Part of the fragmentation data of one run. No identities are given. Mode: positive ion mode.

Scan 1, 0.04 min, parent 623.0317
623.030:999 540.008:740 477.989:419 558.008:399 455.987:247 291.937:237 415.973:190 413.976:172 414.971:168 91.985:162 475.998:158 393.967:140 226.973:132 146.004:130 333.945:130 289.936:107 287.947:97

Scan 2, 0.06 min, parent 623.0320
540.008:999 623.030:757 558.020:333 393.974:331 455.989:286 477.986:284 309.956:246 310.993:201 415.970:199 478.987:183 395.974:179 476.991:177 287.946:154 477.899:150 144.000:134 184.018:126 554.797:126 414.977:124 286.958:122 125.993:110 331.949:106 269.939:100

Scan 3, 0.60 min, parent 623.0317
540.010:999 623.034:801 413.975:344 558.020:329 393.967:272 331.948:261 455.995:253 332.074:240 541.007:219 478.995:206 477.992:200 351.955:196 310.933:181 456.996:179 125.991:157 248.975:157 414.956:157 267.937:155 333.945:151 444.659:151 204.977:145 311.961:145

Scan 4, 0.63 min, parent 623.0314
623.032:999 540.007:847 393.967:359 477.990:231 475.987:218 415.974:207 478.981:203 558.019:178 541.012:173 559.011:165 413.980:158 233.002:143 334.007:130 414.991:130 291.989:124 537.986:124 244.921:122 316.949:122 351.964:122 248.001:120 332.012:120 457.984:120

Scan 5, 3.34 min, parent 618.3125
199.108:999 227.098:888 558.016:683 540.007:619 413.976:608 477.996:573 136.076:538 579.339:438 84.046:415 127.001:415 342.166:415 278.147:403 215.101:397 156.085:391 213.090:386 354.953:368 199.176:362 232.141:356 351.964:356 352.016:356 556.048:356 451.269:350

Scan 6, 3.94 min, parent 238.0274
137.023:999 99.994:289 226.079:249 81.038:209 193.078:194 109.030:160 194.088:154 180.066:151 89.968:140 157.050:134 172.076:129 179.060:127 138.028:120 107.028:118 128.052:118 165.135:118 196.091:118 199.027:118 148.048:116 129.996:113 147.043:111 202.050:109

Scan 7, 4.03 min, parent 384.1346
223.087:999 211.088:847 366.123:386 224.091:275 367.127:159 212.089:150 209.072:122 351.093:121 354.085:94 130.064:88 139.100:83 325.105:82 196.091:80 257.038:78 189.062:77 174.051:76 195.094:76 213.081:76 240.909:76 214.998:75 147.077:73 163.040:73

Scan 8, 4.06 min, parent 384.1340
223.087:999 211.088:496 224.091:237 212.091:213 168.071:130 366.129:127 351.094:109 120.083:95 352.104:91 221.017:85 384.129:85 174.058:84 267.081:83 367.121:83 53.901:78 184.069:76 147.031:69 237.061:69 186.100:68 369.113:65 102.109:64 207.028:64

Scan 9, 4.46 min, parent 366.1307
106.067:999 160.043:620 201.065:472 114.038:429 333.087:271 161.043:252 174.075:216 173.067:182 280.130:173 178.086:169 140.096:144 146.061:142 195.054:140 107.071:136 175.132:136 187.053:136 204.116:136 229.138:135 251.121:131 287.079:131 123.025:129 101.022:127

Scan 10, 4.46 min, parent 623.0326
623.031:999 540.007:864 558.018:439 475.992:413 541.010:376 393.973:340 477.985:337 413.973:249 289.946:241 455.985:200 209.104:192 478.998:171 540.073:169 288.128:163 310.016:161 342.809:158 129.102:156 332.976:156 456.988:156 354.998:153 227.990:150 260.132:150

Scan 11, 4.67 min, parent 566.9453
293.969:999 295.968:689 137.023:336 294.974:299 297.955:178 299.962:151 180.065:142 432.090:134 371.094:132 439.051:132 311.987:126 347.949:126 105.139:124 200.030:124 449.277:122 327.949:118 242.098:116 297.019:116 276.981:114 296.973:114 440.857:114 508.976:114

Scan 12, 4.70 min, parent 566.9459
293.971:999 295.967:718 137.023:307 294.978:158 363.959:118 345.956:99 297.981:97 271.987:89 366.963:84 418.936:75 138.030:72 327.996:72 364.962:69 241.962:67 297.958:67 483.989:67 253.152:66 384.100:65 238.097:61 464.874:61 165.944:60 347.014:58

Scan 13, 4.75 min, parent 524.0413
389.076:999 319.077:363 302.065:356 329.055:320 361.083:320 273.068:318 233.070:280 301.060:259 285.068:250 274.066:243 390.080:238 205.076:231 293.088:212 361.144:203 234.075:148 190.961:146 391.080:146 144.048:144 267.003:141 297.197:141 330.057:139 291.074:137

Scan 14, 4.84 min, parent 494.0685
223.086:999 211.086:808 359.098:336 224.090:291 360.102:187 331.106:168 361.082:138 212.101:134 207.053:127 256.045:111 209.070:109 357.080:108 59.922:97 237.037:96 254.961:96 167.035:93 333.089:89 391.923:89 168.073:87 217.051:87 352.128:87 458.080:87

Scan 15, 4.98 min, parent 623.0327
540.013:999 623.031:770 477.988:438 476.005:275 558.022:235 393.966:192 541.013:175 540.082:154 539.250:152 331.956:147 332.931:145 373.974:145 455.999:145 226.067:143 411.976:139 559.018:139 159.099:128 269.214:128 398.431:128 307.947:124 391.982:124 488.016:124

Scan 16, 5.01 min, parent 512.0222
241.044:999 211.087:490 197.073:383 242.048:197 377.063:109 378.058:106 212.088:105 512.023:101 243.054:95 212.136:93 198.072:90 293.103:83 110.073:76 201.063:72 269.034:72 115.030:70 227.036:69 282.047:69 232.123:68 131.000:65 180.826:65 188.077:65

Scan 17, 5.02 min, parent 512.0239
241.044:999 197.072:644 211.086:357 242.048:352 210.081:322 377.070:146 198.074:119 119.089:101 83.915:95 184.093:93 305.093:92 212.089:91 247.088:80 295.989:80 426.042:79 211.035:77 83.047:76 188.923:74 139.088:72 93.069:71 213.075:71 289.787:71

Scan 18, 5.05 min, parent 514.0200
241.043:999 197.071:676 211.087:644 242.049:426 377.056:260 213.046:193 227.036:162 210.075:153 89.898:143 135.005:143 307.069:143 209.073:141 235.970:134 286.182:134 182.087:126 415.040:126 511.361:126 202.107:122 327.130:120 139.030:118 163.020:115 183.097:113

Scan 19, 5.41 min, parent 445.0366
162.057:999 310.071:639 137.024:580 133.066:235 273.986:232 149.024:230 245.113:194 115.037:175 134.995:158 142.945:153 163.060:153 174.058:149 138.029:146 211.080:141 164.931:139 105.075:137 134.073:137 297.132:137 150.028:134 175.056:132 200.029:132 146.066:127

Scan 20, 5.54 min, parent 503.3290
260.165:999 244.172:935 261.173:195 245.176:174 197.957:160 245.217:141 190.967:134 204.138:126 310.103:126 411.169:124 202.107:119 262.105:117 242.154:114 279.100:114 377.065:114 187.021:112 298.158:112 188.964:110 501.275:110 95.086:107 374.876:107 244.937:105

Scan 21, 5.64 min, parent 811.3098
425.136:999 426.141:296 427.139:200 409.162:80 428.132:51 425.092:51 387.182:47 175.130:45 184.072:41 127.053:39 119.052:36 427.273:36 503.163:36 276.945:35 542.778:34 410.163:33 517.067:33 349.324:32 115.039:31 361.398:31 507.838:31 594.039:31

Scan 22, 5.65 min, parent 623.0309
623.033:999 540.008:760 621.419:535 477.994:447 558.017:441 409.163:404 289.939:316 410.164:282 551.029:259 411.165:256 541.006:256 502.178:235 545.291:225 270.911:219 331.954:219 199.987:215 353.950:215 412.159:215 147.072:212 512.935:205 268.984:198 621.503:192

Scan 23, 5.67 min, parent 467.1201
409.164:999 137.022:526 410.170:268 193.019:200 379.187:178 377.243:155 157.025:149 162.055:146 336.814:144 194.016:137 409.249:135 283.240:133 322.312:133 131.000:130 164.062:128 308.038:126 120.080:119 260.043:117 318.065:117 220.173:115 98.970:110 166.977:110

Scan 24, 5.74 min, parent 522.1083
421.102:999 422.107:264 303.071:180 490.070:175 213.064:170 231.028:162 349.180:162 363.101:160 507.158:157 345.797:155 434.039:155 121.106:152 233.066:150 226.061:145 147.082:142 301.124:140 109.066:137 318.054:137 329.051:137 421.186:137 465.093:137 167.816:132

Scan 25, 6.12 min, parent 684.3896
270.186:999 271.188:267 268.170:186 437.191:130 438.188:53 223.097:48 106.048:43 342.198:39 272.196:38 439.190:36 568.155:36 306.094:35 269.174:34 101.008:31 172.089:30 270.839:30 272.153:30 643.990:30 355.227:30 131.068:29 168.078:29 271.157:29

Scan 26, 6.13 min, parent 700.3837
286.179:999 184.075:193 287.181:158 437.195:143 438.197:97 283.916:84 198.092:79 140.054:73 138.131:71 511.103:65 158.921:63 179.084:58 530.616:58 287.235:55 560.124:54 381.179:51 412.028:51 513.107:51 282.180:48 589.006:47 286.221:43 337.044:43

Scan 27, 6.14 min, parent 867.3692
453.165:999 437.195:173 454.167:133 455.174:110 605.545:67 308.844:67 454.806:63 113.092:62 607.089:62 331.940:58 268.945:47 648.164:47 188.997:46 612.081:46 253.142:45 454.030:45 440.523:44 501.074:44 510.413:44 627.033:44 235.229:43 453.099:43

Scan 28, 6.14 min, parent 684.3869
270.185:999 268.171:313 437.193:305 271.187:273 274.187:176 272.189:157 299.205:123 166.154:114 270.231:114 271.150:108 124.115:100 151.003:98 465.474:98 495.094:97 133.085:95 376.818:89 241.045:87 480.209:87 100.137:86 623.012:86 303.117:84 438.189:84

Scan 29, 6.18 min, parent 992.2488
437.192:999 438.195:836 445.011:166 450.437:151 439.193:141 437.268:139 689.000:139 695.905:136 214.974:134 359.175:134 393.301:129 657.172:126 847.982:124 693.045:121 916.898:114 435.443:112 579.053:112 337.285:109 786.935:109 759.372:107 577.776:104 578.067:104

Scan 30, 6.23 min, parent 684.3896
270.185:999 272.202:788 273.205:330 271.185:293 131.045:141 323.208:131 513.116:131 175.025:129 270.124:127 594.917:125 211.266:123 415.089:117 424.820:113 591.001:111 168.045:102 589.316:100 329.118:98 437.191:98 272.245:96 184.094:92 320.114:92 320.181:92

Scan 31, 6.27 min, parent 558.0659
421.104:999 149.025:900 272.202:551 422.109:339 288.197:322 167.037:312 150.029:259 329.055:247 273.989:221 137.024:220 284.200:215 285.204:214 361.088:208 362.086:200 270.189:194 318.065:179 191.080:170 231.034:164 389.078:160 249.045:159 483.017:155 346.056:133

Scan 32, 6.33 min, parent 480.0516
209.073:999 327.076:241 197.071:233 210.077:212 149.026:200 211.082:198 345.081:169 149.092:139 250.226:139 157.110:137 147.092:131 329.082:129 204.056:123 135.023:121 286.071:121 310.997:121 317.091:119 109.101:117 198.070:112 328.091:112 165.090:110 290.106:106

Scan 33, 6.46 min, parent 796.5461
796.551:999 654.541:386 133.981:257 659.065:231 154.848:228 513.913:224 630.168:220 669.043:217 118.097:213 457.221:206 131.009:202 184.069:202 196.238:202 668.832:198 655.965:195 432.789:191 627.077:187 754.330:187 228.128:184 369.132:184 654.144:180 753.064:180

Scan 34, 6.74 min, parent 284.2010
284.202:999 159.066:953 172.076:894 184.077:808 175.063:592 185.083:441 188.071:422 186.059:410 147.069:401 160.074:382 186.093:339 189.081:274 173.090:253 158.058:247 168.085:231 186.928:225 200.105:207 182.141:194 198.097:191 146.062:185 174.052:185 162.051:182

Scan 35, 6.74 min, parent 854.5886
854.588:999 148.057:173 429.120:146 541.339:146 735.268:143 794.656:141 643.975:138 365.099:128 687.728:126 444.056:123 506.777:123 520.822:123 363.047:118 434.975:116 699.234:116 331.299:113 524.275:113 604.555:111 512.756:109 683.224:109 641.687:104 839.622:104

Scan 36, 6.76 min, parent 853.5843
853.583:999 561.202:155 300.152:150 508.220:150 421.341:145 283.012:143 756.549:141 311.260:138 544.735:127 292.232:120 291.214:117 436.096:115 809.066:115 465.226:110 683.030:108 535.132:106 815.003:106 622.016:103 598.145:98 645.031:98 671.370:96 808.004:94

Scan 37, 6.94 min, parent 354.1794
336.326:999 336.360:171 337.328:164 149.135:113 131.118:103 184.072:100 247.044:95 167.141:94 265.332:94 162.816:92 253.237:92 202.112:91 132.126:89 258.953:89 338.335:89 109.105:88 107.084:86 153.032:85 324.359:83 301.078:82 97.100:81 168.979:81

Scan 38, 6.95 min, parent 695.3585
525.228:999 695.362:368 497.191:206 526.228:199 509.990:171 264.268:133 370.945:133 361.205:126 524.621:126 379.164:121 142.084:119 252.062:119 315.136:119 525.370:114 371.247:110 531.518:110 287.063:105 447.207:103 541.824:103 293.215:101 543.218:101 555.035:98

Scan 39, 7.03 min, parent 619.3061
540.003:999 619.308:702 393.972:406 455.991:282 477.987:272 541.006:258 147.949:244 375.257:244 434.971:236 347.963:233 331.956:230 479.004:226 89.067:219 165.008:215 321.199:212 427.999:212 481.653:212 81.084:205 457.983:198 262.910:194 352.990:194 177.114:191

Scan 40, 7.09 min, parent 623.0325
623.036:999 540.009:535 415.966:461 477.985:334 393.970:287 331.951:264 245.937:261 558.019:257 268.982:247 455.983:234 391.137:227 128.003:214 321.250:201 353.159:201 243.939:197 350.884:194 365.031:194 371.969:194 531.227:194 283.019:191 223.118:184 327.112:184

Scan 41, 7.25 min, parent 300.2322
300.232:999 159.069:589 172.077:455 184.076:292 298.213:275 185.082:130 173.079:109 146.060:95 186.093:93 171.019:85 92.061:79 146.841:78 214.120:77 52.001:73 188.099:73 137.012:72 188.069:72 157.090:70 136.959:68 158.060:67 121.018:64 240.141:63

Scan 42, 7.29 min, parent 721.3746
525.225:999 184.075:509 577.526:440 526.236:295 576.506:288 721.374:269 719.483:247 291.231:233 666.470:174 291.254:172 388.899:160 192.142:158 133.083:155 578.531:155 209.119:146 149.099:144 341.188:141 482.360:141 339.303:137 288.918:130 429.158:130 389.315:127

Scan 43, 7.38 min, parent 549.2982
379.169:999 380.174:342 104.992:205 233.111:173 215.102:120 386.995:74 233.140:70 80.950:64 133.967:61 240.998:59 384.937:59 182.135:58 219.056:58 309.826:57 321.249:57 121.064:55 546.401:55 149.022:54 307.260:53 115.960:52 381.172:52 549.305:52

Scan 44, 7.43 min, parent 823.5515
527.319:999 528.320:336 529.325:122 357.184:49 153.127:31 381.260:31 338.234:29 528.395:26 341.265:26 193.096:25 530.334:25 267.155:23 212.180:22 381.327:22 137.133:21 562.280:21 786.094:21 426.263:21 449.825:20

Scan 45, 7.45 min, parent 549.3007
379.169:999 233.110:232 380.173:102 381.169:99 234.116:83 105.010:72 135.076:72 251.169:72 89.864:70 122.033:69 219.094:68 351.140:65 385.261:63 416.259:63 359.254:62 137.114:61 282.945:59 505.149:59 273.223:56 173.125:55 215.097:53 379.229:53

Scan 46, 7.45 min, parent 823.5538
527.317:999 528.325:208 529.324:145 382.268:88 140.070:87 255.120:83 357.185:83 604.002:76 635.568:72 543.279:71 550.311:70 46.937:66 266.149:66 454.937:66 821.541:66 549.360:65 725.582:65 601.250:64 527.224:62 504.992:60 820.675:60 451.285:59

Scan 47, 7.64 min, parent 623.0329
540.008:999 623.027:942 477.988:878 413.979:827 289.947:810 558.019:700 393.974:511 455.984:500 225.938:425 132.982:408 193.102:385 310.026:367 579.766:367 348.007:339 255.009:333 456.206:333 253.060:327 373.957:316 190.004:310 457.996:310 302.969:304 123.043:293

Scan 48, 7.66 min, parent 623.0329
540.001:999 623.036:969 477.986:645 558.016:421 373.967:337 443.185:337 413.979:320 436.992:316 539.925:312 366.261:303 266.938:299 489.335:295 125.992:287 571.819:282 115.088:270 123.043:270 330.959:270 289.951:265 191.957:253 478.038:240 391.978:236 315.189:232

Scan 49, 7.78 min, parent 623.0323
540.004:999 623.031:999 558.013:445 477.998:241 351.953:220 476.001:214 104.994:208 115.088:206 393.184:203 519.983:198 290.939:195 127.071:173 124.004:165 331.951:165 55.005:162 411.989:162 413.968:156 121.102:154 563.311:154 204.974:151 217.189:151 275.037:151

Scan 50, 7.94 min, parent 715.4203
577.518:999 184.076:323 715.421:314 575.505:312 576.508:267 423.305:210 239.235:190 179.177:152 85.027:145 125.140:139 199.173:137 454.297:137 137.128:130 317.005:130 640.926:130 146.983:128 315.106:128 155.004:126 386.980:126 95.093:122 335.163:122 338.278:120

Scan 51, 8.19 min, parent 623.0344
540.010:999 623.036:722 475.993:260 141.067:232 264.271:229 525.337:201 357.118:198 332.013:195 541.011:190 351.311:184 558.021:184 194.125:181 519.277:181 370.311:178 455.975:178 332.980:176 434.955:173 456.001:173 115.092:170 174.967:170 538.015:170 413.974:167

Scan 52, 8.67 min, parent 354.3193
264.271:999 184.074:749 113.080:538 86.097:500 241.159:500 185.086:462 159.074:447 174.105:447 121.069:416 125.001:416 214.116:394 85.048:379 118.902:363 172.073:363 269.125:356 114.124:333 265.265:333 142.958:318 147.017:318 244.122:295 275.271:295 98.986:242

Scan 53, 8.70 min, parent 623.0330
623.028:999 540.004:723 413.973:576 351.298:507 264.270:473 252.267:458 373.960:408 87.047:364 340.355:354 115.086:350 283.280:350 309.960:330 477.991:315 289.946:310 359.002:310 179.068:305 184.072:305 332.931:305 619.490:300 292.926:295 183.956:290 331.957:290

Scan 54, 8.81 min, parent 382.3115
382.311:999 173.076:139 187.097:135 186.089:127 214.124:121 338.370:115 119.091:113 361.722:113 264.270:111 159.068:105 172.076:105 184.072:101 310.309:99 111.040:95 198.999:93 152.163:85 262.246:75 380.286:75 81.068:70 146.112:70 270.185:67 312.224:66

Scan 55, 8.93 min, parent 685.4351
685.438:999 184.075:293 392.766:172 270.339:167 264.265:142 242.290:139 175.135:137 255.158:135 496.271:135 191.041:130 354.295:128 194.169:121 554.338:121 362.014:118 302.218:116 561.281:116 639.313:116 168.065:114 589.532:114 682.395:114 171.982:112 417.339:112

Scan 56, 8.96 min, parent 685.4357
685.438:999 184.075:160 301.234:144 301.200:134 231.128:113 177.106:109 151.148:107 175.127:104 582.469:100 185.077:98 221.177:98 496.278:97 383.255:95 147.116:93 155.113:93 497.264:91 609.497:91 239.147:88 260.158:88 609.397:88 157.120:76 497.650:76

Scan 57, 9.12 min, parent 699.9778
184.074:999 291.220:213 117.092:192 563.504:150 605.552:99 184.103:96 206.143:92 313.209:85 314.205:82 474.711:80 175.132:78 255.155:76 245.170:75 561.511:75 99.079:74 680.492:74 273.191:73 459.268:73 215.146:72 331.223:72 269.226:70 421.312:70

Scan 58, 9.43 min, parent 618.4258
615.579:999 260.164:566 117.090:502 616.573:427 99.973:417 82.949:395 475.290:379 195.070:358 228.197:358 280.183:358 87.049:353 161.129:353 604.604:331 166.133:320 539.998:315 429.301:294 233.169:283 405.009:272 398.141:262 200.953:256 207.999:256 611.864:251

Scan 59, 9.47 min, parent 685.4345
685.438:999 334.018:156 186.130:142 115.075:138 255.155:131 261.169:131 288.206:119 144.961:113 137.096:111 203.123:111 315.288:109 584.792:109 133.087:105 504.989:105 264.267:103 286.820:103 344.216:99 665.468:99 157.122:97 164.003:97 441.220:97 184.074:95

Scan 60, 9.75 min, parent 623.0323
264.270:999 540.011:696 623.032:592 477.992:369 455.994:353 115.086:317 558.018:294 282.277:241 413.973:182 495.995:180 124.000:178 602.036:175 204.119:170 456.041:166 352.296:163 353.969:161 604.611:159 151.072:154 153.082:154 371.965:151 539.838:151 116.073:149

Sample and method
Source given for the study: Homo sapiens
Acquired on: maXis
Preparation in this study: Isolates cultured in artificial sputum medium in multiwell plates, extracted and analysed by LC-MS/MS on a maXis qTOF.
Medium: artificial sputum medium
Material: culture
Dataset: CF Strains ASM Media
Accession: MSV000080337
